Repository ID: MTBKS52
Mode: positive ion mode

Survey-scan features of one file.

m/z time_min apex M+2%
101.965 10.61 3.0e0 -
139.990 10.62 2.8e1 -
145.960 10.62 1.7e1 -
140.995 10.63 1.6e1 -
101.015 10.63 3.0e0 -
139.026 10.64 5.1e0 -
368.332 10.64 3.0e0 -
111.521 10.65 2.5e1 -
110.018 10.65 2.7e1 -
112.963 10.65 1.1e1 -
142.971 10.65 6.1e0 -
242.880 10.65 5.1e0 -
502.257 10.66 2.0e0 -
128.952 10.67 3.5e1 -
111.985 10.68 1.5e1 -
110.525 10.69 7.1e0 -
367.664 10.69 6.1e0 -
127.967 10.69 3.0e0 -
149.024 10.69 3.0e0 -
476.291 10.70 2.9e1 -
516.348 10.70 3.0e0 -
114.970 10.71 9.1e0 -
224.995 10.71 3.0e0 -
291.119 10.72 2.0e0 -
156.990 10.73 9.1e0 -
130.010 10.74 9.1e0 -
111.523 10.75 2.4e1 -
111.981 10.75 1.4e1 -
101.512 10.75 7.1e0 -
244.893 10.75 2.0e0 -
166.002 10.76 5.1e0 -
130.972 10.76 3.6e1 -
293.214 10.76 8.1e0 -
112.522 10.77 1.6e1 -
141.001 10.77 1.4e1 -
101.068 10.78 7.1e0 -
114.019 10.81 5.1e0 -
115.971 10.82 2.4e1 -
169.983 10.82 1.7e1 -
515.341 10.82 3.0e0 -
100.016 10.82 9.1e0 -
101.078 10.85 7.9e0 -
142.963 10.85 6.3e0 -
186.965 10.86 3.7e1 -
114.966 10.86 8.1e0 -
147.966 10.86 5.1e0 -
476.284 10.87 2.9e1 -
160.967 10.87 5.8e0 -
153.015 10.87 4.1e0 -
217.881 10.87 3.0e0 -
126.960 10.88 1.0e1 -
113.015 10.89 1.6e1 -
165.987 10.89 1.3e1 -
101.009 10.89 5.0e0 -
139.466 10.89 2.0e0 -
241.887 10.90 2.2e1 -
182.989 10.90 1.6e1 -
167.993 10.90 3.0e0 -
540.326 10.90 2.0e0 -
494.308 10.91 6.1e0 -
110.516 10.92 6.1e0 -
158.001 10.93 1.4e1 -
258.888 10.93 9.1e0 -
101.510 10.93 6.1e0 -
279.219 10.93 5.1e0 -
204.979 10.94 3.0e0 -
111.520 10.95 2.7e1 -
113.017 10.95 1.8e1 -
112.959 10.95 1.2e1 -
156.967 10.95 7.9e0 -
158.001 10.96 1.4e1 -
102.131 10.97 6.1e0 -
527.239 10.98 9.1e0 -
167.981 10.98 5.6e0 -
1009.524 10.98 3.0e0 -
213.902 10.98 2.0e0 -
577.303 10.99 7.4e0 -
130.969 11.00 3.7e1 -
143.965 11.00 2.5e1 -
241.890 11.00 2.4e1 -
138.986 11.00 6.1e0 -
505.267 11.01 2.2e1 -
215.888 11.02 2.0e0 -
115.968 11.03 2.3e1 -
111.986 11.04 1.4e1 -
142.969 11.05 9.1e0 -
558.178 11.06 9.9e0 -
171.993 11.06 5.9e0 -
494.342 11.06 3.0e0 -
100.955 11.06 2.0e0 -
110.977 11.07 2.6e0 -
337.279 11.08 1.0e1 -
163.990 11.08 7.1e0 -
125.964 11.08 4.9e0 -
127.966 11.08 4.1e0 -
102.035 11.08 3.3e0 -
113.019 11.09 1.7e1 -
159.971 11.09 1.1e1 -
143.960 11.09 2.2e1 -
241.887 11.09 1.9e1 -
